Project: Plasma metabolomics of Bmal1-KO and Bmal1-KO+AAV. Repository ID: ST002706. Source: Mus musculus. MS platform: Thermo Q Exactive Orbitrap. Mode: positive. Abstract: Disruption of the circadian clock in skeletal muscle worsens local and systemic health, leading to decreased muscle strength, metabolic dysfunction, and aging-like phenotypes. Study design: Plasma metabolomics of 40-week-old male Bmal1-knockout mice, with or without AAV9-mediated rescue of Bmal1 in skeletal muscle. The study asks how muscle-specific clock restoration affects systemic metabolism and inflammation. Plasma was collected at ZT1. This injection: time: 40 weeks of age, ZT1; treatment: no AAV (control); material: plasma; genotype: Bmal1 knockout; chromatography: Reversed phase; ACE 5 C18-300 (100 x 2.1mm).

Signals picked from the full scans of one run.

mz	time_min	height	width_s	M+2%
325.112	0.77	1.9e7	2	3
120.065	0.77	1.2e7	2	-
198.097	0.77	1.9e6	2	-
102.055	0.77	1.3e6	2	-
180.086	0.77	1.3e6	2	-
145.049	0.77	2.8e7	2	-
85.029	0.77	2.7e7	2	1
127.039	0.77	2.6e7	2	-
170.092	0.77	1.7e7	2	-
132.065	0.77	5.8e6	2	-
109.028	0.77	4.4e6	2	-
144.065	0.77	3.0e6	2	-
99.044	0.77	1.5e6	2	-
97.029	0.77	2.7e7	2	-
163.060	0.77	6.7e6	2	-
407.074	0.78	1.5e6	2	13
223.092	0.78	9.2e6	2	-
241.102	0.78	5.5e6	2	-
173.128	0.79	2.7e6	3	-
391.101	0.79	3.3e6	2	-
263.084	0.80	2.8e6	2	-
318.969	0.80	2.6e6	2	60
214.836	0.80	2.1e6	2	-
198.862	0.80	1.6e6	2	-
196.865	0.80	1.5e6	3	-
272.793	0.80	1.3e6	3	-
334.943	0.80	1.1e6	2	-
181.058	0.80	1.0e6	2	-
280.091	0.80	4.0e7	2	2
258.109	0.80	5.2e6	3	-
245.074	0.80	2.4e6	2	-
212.838	0.80	2.0e6	2	-
170.854	0.80	1.5e6	2	-
154.880	0.80	1.4e6	2	-
156.877	0.80	1.1e6	2	-
121.072	0.80	3.8e7	2	-
112.896	0.80	6.9e6	3	-
114.893	0.80	3.3e6	3	-
198.123	0.80	1.6e6	2	-
297.069	0.80	1.6e6	3	-
98.919	0.80	1.4e6	5	-
172.851	0.80	1.2e6	2	-
338.049	0.80	1.0e6	2	-
177.086	0.81	2.1e6	3	-
188.035	0.81	1.3e6	2	-
220.105	0.81	1.2e6	2	-
83.022	0.81	2.0e7	2	-
198.085	0.81	1.2e7	2	1
104.071	0.82	4.9e6	2	-
225.034	0.82	2.5e6	3	-
261.047	0.82	1.1e6	3	-
241.007	0.82	1.0e6	2	-
296.065	0.82	1.8e7	3	-
214.058	0.82	9.2e6	2	7
298.063	0.82	1.4e6	3	-
236.040	0.82	1.3e6	2	-
220.066	0.82	1.6e6	2	-
176.103	0.83	9.7e6	2	1
159.076	0.83	4.3e6	3	-
166.053	0.83	1.7e6	2	5
227.063	0.83	1.6e6	4	-
205.081	0.83	2.6e6	3	-
156.042	0.83	2.3e7	1	7
140.068	0.83	1.9e7	1	-
93.055	0.83	1.4e6	2	-
75.045	0.83	9.9e5	2	-
115.037	0.84	2.3e7	2	1
205.154	0.84	1.3e6	2	-
257.146	0.85	1.3e7	1	1
235.164	0.85	6.8e6	1	-
273.120	0.85	2.8e6	1	8
173.092	0.85	7.1e6	2	-
218.989	0.85	2.8e6	2	9
173.042	0.85	1.6e6	6	-
195.073	0.85	1.4e6	2	-
181.033	0.85	1.9e7	2	1
203.015	0.85	7.1e6	2	-
197.007	0.85	2.4e6	2	7
276.947	0.85	1.5e6	2	42
260.973	0.85	1.4e6	2	-
238.991	0.85	1.3e6	2	-
118.086	0.86	1.7e8	3	-
159.051	0.86	7.4e6	2	-
116.046	0.86	2.2e6	2	26
161.092	0.86	1.7e6	2	-
221.185	0.86	2.7e7	3	1
247.042	0.86	1.7e6	4	-
367.120	0.88	1.1e6	3	-
203.032	0.88	2.5e6	3	-
104.107	0.88	1.1e8	3	-
187.057	0.88	3.1e7	3	1
129.054	0.88	2.2e6	3	-
243.183	0.88	2.0e6	2	31
116.071	0.90	1.9e8	2	-
138.052	0.90	2.6e6	2	-
159.062	0.90	2.4e6	3	-
85.029	0.90	1.0e6	6	-
70.066	0.90	2.9e6	2	-
129.066	0.93	1.1e6	2	-
219.097	0.94	1.6e6	5	-
170.032	0.94	3.0e6	2	8
136.048	0.95	1.1e6	2	-
154.058	0.95	4.2e6	2	-
261.045	0.95	1.2e6	2	-
239.063	0.95	8.4e6	2	1
137.071	0.95	1.8e6	2	-
135.095	0.95	1.6e7	3	-
255.037	0.95	2.7e6	2	7
162.076	0.95	1.1e6	3	-
132.077	0.96	2.7e8	2	-
217.081	0.96	4.3e7	3	1
263.145	0.96	4.5e6	2	1
249.155	0.96	3.6e6	3	-
133.074	0.96	2.6e6	2	-
90.055	0.96	1.7e6	3	-
151.144	0.96	1.7e6	2	-
339.037	0.96	9.9e5	2	-
76.076	0.96	2.0e6	2	-
337.060	0.96	1.2e6	2	-
317.055	0.97	3.3e6	3	-
193.154	0.97	1.7e6	2	-
207.145	0.97	1.6e6	2	-
346.008	0.97	1.8e6	3	-
331.053	0.97	1.0e7	7	7
227.124	0.98	2.4e6	2	-
143.081	0.98	1.5e6	3	-
114.066	0.98	2.8e7	2	-
191.102	0.98	4.4e6	2	-
315.079	0.99	3.7e7	8	2
292.113	0.99	3.1e6	3	-
138.055	0.99	1.6e7	2	-
293.097	1.01	6.7e8	5	2
162.112	1.01	1.5e8	3	1
235.092	1.01	2.9e7	6	-
160.060	1.01	1.2e7	5	4
143.031	1.01	5.1e6	3	-
173.092	1.01	5.0e6	3	-
103.039	1.01	4.2e6	3	-
132.065	1.01	3.8e6	5	-
102.055	1.01	1.4e6	7	-
247.092	1.02	3.6e6	5	-
127.050	1.02	1.7e6	2	-
157.060	1.03	3.1e6	2	-
249.107	1.04	2.2e7	3	2
177.086	1.05	5.3e6	11	1
189.086	1.05	1.4e7	8	1
175.107	1.06	1.4e7	2	-
185.042	1.07	4.4e6	3	-
159.076	1.07	1.1e6	9	-
203.150	1.07	3.4e6	2	-
187.071	1.08	2.5e6	6	-
131.081	1.08	1.1e6	9	-
187.107	1.09	3.1e6	3	-
144.102	1.10	2.1e7	2	-
159.969	1.10	1.6e6	7	-
141.958	1.12	3.5e6	9	-
157.010	1.13	1.3e6	2	-
249.144	1.13	2.1e6	3	-
198.087	1.16	4.2e6	2	3
242.113	1.16	1.1e6	3	-
174.087	1.16	2.5e6	2	2
230.095	1.18	3.1e7	3	4
140.068	1.18	3.5e6	3	-
186.105	1.18	1.0e6	2	-
118.086	1.18	5.1e8	3	-
72.081	1.18	5.6e7	3	-
119.083	1.18	1.8e6	3	-
459.184	1.18	1.1e6	2	14
268.051	1.20	1.5e6	3	-
252.077	1.20	1.3e6	3	-
189.123	1.22	7.3e6	2	1
133.049	1.22	2.0e6	2	-
176.103	1.25	2.8e6	2	-
219.170	1.26	1.9e6	2	-
155.028	1.27	2.0e6	6	-
205.118	1.28	4.8e7	2	1
118.050	1.28	1.8e6	3	-
140.032	1.28	1.8e6	3	-
148.096	1.28	1.1e7	2	1
91.039	1.31	1.4e6	4	-
113.021	1.31	1.2e6	4	-
119.018	1.31	3.4e6	6	-
128.023	1.31	2.8e6	6	-
205.028	1.31	2.6e6	6	-
233.981	1.32	1.7e6	6	-
90.055	1.32	1.1e6	3	-
130.086	1.32	1.7e7	5	-
133.060	1.32	7.0e6	3	1
115.050	1.32	5.5e6	3	-
155.042	1.32	3.5e6	3	-
280.138	1.35	3.3e6	3	2
132.102	1.37	1.0e6	3	-
141.066	1.38	3.0e6	3	-
189.123	1.40	1.9e6	3	-
146.117	1.41	1.6e7	3	-
148.042	1.41	5.6e6	5	5
133.059	1.42	3.5e6	3	-
265.111	1.43	6.1e6	4	4
115.050	1.43	5.0e6	3	-
187.144	1.43	1.7e6	3	-
122.071	1.43	1.3e6	4	-
259.092	1.44	2.8e6	3	2
113.035	1.50	1.0e7	3	-
133.032	1.50	3.8e7	3	4
150.058	1.50	2.4e8	3	5
104.053	1.50	1.4e7	3	6
172.040	1.50	5.5e6	3	-
102.055	1.50	1.4e6	3	-
269.074	1.51	1.9e6	3	-
177.086	1.53	2.2e6	3	-
199.068	1.53	1.2e6	3	-
140.068	1.55	1.6e6	14	-
245.076	1.58	3.0e6	3	2
267.058	1.58	1.6e6	4	-
229.118	1.58	2.2e6	3	1
146.092	1.71	4.6e6	3	-
123.055	1.73	1.2e7	3	-
244.092	1.73	8.0e6	3	1
112.051	1.73	8.0e6	3	16
159.969	1.77	1.1e6	45	-
87.044	1.88	2.2e6	3	-
130.050	1.95	1.3e7	3	1
152.031	1.95	1.3e6	3	-
249.144	1.95	1.1e6	4	-
169.035	1.97	1.7e8	4	1
337.063	1.97	5.7e6	3	2
185.030	1.97	5.1e6	4	-
170.032	1.97	1.9e6	4	-
142.024	1.97	1.4e6	4	-
191.017	1.97	2.8e6	4	-
168.065	2.01	3.3e6	3	-
150.054	2.01	1.5e6	3	-
149.018	2.26	2.0e6	4	-
133.033	2.26	2.7e6	3	-
262.013	2.26	1.1e6	4	-
87.044	2.27	1.8e7	3	1
105.055	2.27	2.0e6	3	-
176.051	2.27	1.7e6	3	-
127.037	2.28	1.1e7	4	1
177.086	2.28	1.5e6	3	-
199.068	2.28	2.6e6	3	1
159.076	2.28	1.5e6	3	-
154.083	2.32	8.2e6	4	-
133.099	2.32	1.5e6	4	-
132.102	2.33	4.2e8	4	-
86.097	2.33	7.1e7	4	-
250.079	2.33	1.9e6	5	-
112.051	2.34	2.5e6	5	-
134.105	2.35	1.4e6	5	-
154.047	2.40	1.3e6	4	-
141.015	2.44	7.5e6	4	-
147.012	2.44	1.3e6	4	-
101.024	2.44	3.8e7	4	1
119.034	2.44	2.0e6	4	-
275.006	2.44	1.3e6	3	-
127.036	2.49	1.8e6	4	-
142.164	2.60	4.6e7	2	1
141.158	2.60	5.3e6	3	-
96.159	2.60	3.7e6	3	-
132.102	2.63	5.9e8	5	-
86.097	2.63	9.0e7	5	-
138.122	2.63	2.0e7	5	-
154.083	2.63	1.2e7	4	-
133.099	2.63	2.1e6	5	-
91.113	2.64	2.6e6	5	-
132.063	2.68	1.0e6	1	-
79.018	2.77	1.0e6	54	-
294.154	2.87	1.1e6	5	2
113.035	3.02	2.2e7	4	2
267.058	3.02	1.1e7	4	2
171.534	3.02	1.0e6	5	-
133.049	3.02	1.0e6	4	-
245.076	3.02	6.7e6	4	2
140.068	3.03	2.4e6	7	-
160.133	3.17	1.4e6	6	-
294.154	3.17	1.4e6	5	2
88.024	3.43	1.0e6	47	-
182.081	3.55	2.2e8	5	-
188.101	3.55	1.4e7	5	-
204.062	3.55	1.0e7	4	-
171.074	3.55	2.0e6	5	-
220.036	3.55	1.5e6	4	-
137.079	3.55	1.4e6	5	-
142.096	3.55	1.1e6	5	-
147.044	3.55	1.7e6	5	-
165.054	3.56	3.7e7	5	1
183.084	3.56	2.1e7	5	1
136.075	3.56	1.5e7	5	-
123.044	3.56	4.3e6	5	-
119.049	3.56	3.2e6	5	-
158.961	3.58	1.9e6	289	-
141.958	3.59	2.1e6	204	-
159.969	3.67	1.2e6	192	-
146.081	4.56	5.6e6	6	1
168.063	4.56	3.1e6	7	1
204.123	4.80	3.7e7	9	1
88.024	4.87	1.2e6	160	-
79.018	4.95	1.1e6	163	-
153.066	5.27	2.1e6	7	-
140.068	5.28	1.6e6	53	-
175.047	5.58	2.7e6	10	-
153.066	5.58	2.3e6	9	-
229.154	5.99	1.9e6	3	1
137.046	6.03	3.5e6	3	-
202.180	6.04	1.7e7	3	1
99.531	6.11	1.0e6	39	-
178.053	6.21	1.6e6	3	4
83.061	6.29	1.1e6	1	-
204.042	6.31	1.1e6	3	-
83.061	6.31	1.5e6	1	-
188.068	6.31	1.5e7	3	-
126.101	6.31	8.8e6	3	-
107.049	6.31	1.5e6	4	-
103.054	6.32	3.5e6	3	-
172.106	6.32	4.4e7	3	-
149.059	6.32	9.5e6	3	-
131.049	6.32	4.7e6	3	-
166.086	6.32	7.3e8	3	1
120.081	6.32	1.9e8	3	-
171.102	6.32	1.8e6	3	-
210.050	6.32	1.3e6	3	-
83.061	6.32	1.2e6	1	-
267.133	6.35	1.2e6	2	-
125.023	6.40	2.6e6	3	-
209.091	6.55	2.2e6	3	-
153.040	6.61	4.9e6	2	-
285.082	6.61	4.2e6	2	2
245.149	6.67	2.3e6	3	1
127.050	6.69	3.9e6	2	1
220.117	6.69	3.4e6	2	1
217.105	6.70	1.0e6	3	-
218.138	6.73	6.3e6	2	1
250.093	6.77	1.9e6	2	1
160.075	6.92	7.4e6	2	-
177.102	6.92	4.0e6	2	1
160.096	7.14	1.7e7	3	1
182.078	7.14	2.2e6	3	1
76.040	7.14	1.3e6	3	-
114.091	7.19	2.9e6	3	-
302.195	7.28	4.1e6	2	2
279.133	7.38	1.6e6	3	2
192.068	7.42	1.1e6	3	4
160.096	7.46	2.1e6	3	1
232.154	7.49	5.2e6	2	1
261.144	7.49	3.0e6	2	1
302.195	7.51	1.4e7	2	2
99.531	7.52	1.3e6	85	-
258.169	7.56	1.9e6	2	1
232.154	7.57	3.1e7	2	1
156.042	7.62	1.4e6	2	7
132.044	7.65	1.7e6	2	-
140.068	7.77	1.7e6	12	-
90.526	7.77	2.0e6	341	-
246.071	7.78	2.1e6	3	8
83.061	7.78	1.8e6	2	-
360.200	7.78	1.6e6	2	-
208.115	7.79	3.2e8	2	1
191.089	7.79	1.4e8	2	1
230.097	7.79	8.7e6	3	-
118.086	7.79	5.4e6	6	-
162.110	7.79	3.3e6	2	-
415.223	7.79	2.5e6	2	4
132.077	7.79	1.3e6	3	-
412.205	7.79	4.8e6	2	7
207.109	7.79	4.4e6	2	-
146.060	7.79	3.6e6	2	-
147.066	7.79	2.7e6	2	-
190.083	7.79	2.1e6	2	-
119.071	7.79	1.9e6	2	-
83.061	7.79	1.9e6	1	-
132.081	7.79	1.4e6	2	-
147.099	7.79	1.3e6	2	-
205.097	7.79	3.3e8	2	1
188.070	7.79	1.6e8	2	1
159.091	7.79	3.7e6	2	-
409.186	7.79	2.4e6	2	8
118.065	7.79	2.2e6	2	-
144.081	7.79	1.4e6	2	-
134.093	7.79	1.3e6	2	-
227.078	7.80	9.2e6	3	-
130.065	7.80	2.0e6	3	-
243.052	7.81	2.3e6	3	-
140.068	7.83	1.7e6	18	-
190.049	7.86	1.6e6	3	-
295.128	7.93	1.7e6	2	2
166.086	7.95	1.2e6	1	-
130.159	7.98	9.9e5	3	-
379.202	8.06	1.2e6	3	-
198.106	8.07	3.6e7	2	1
94.045	8.07	1.1e6	14	-
202.047	8.13	1.5e7	2	1
77.039	8.13	1.1e6	2	-
224.029	8.13	1.0e6	2	-
180.065	8.13	1.4e8	2	1
105.034	8.13	5.3e7	2	-
162.055	8.13	3.0e6	2	-
118.065	8.13	2.5e6	2	-
403.087	8.13	1.1e6	2	4
402.211	8.13	4.4e6	2	4
160.133	8.15	4.8e6	2	-
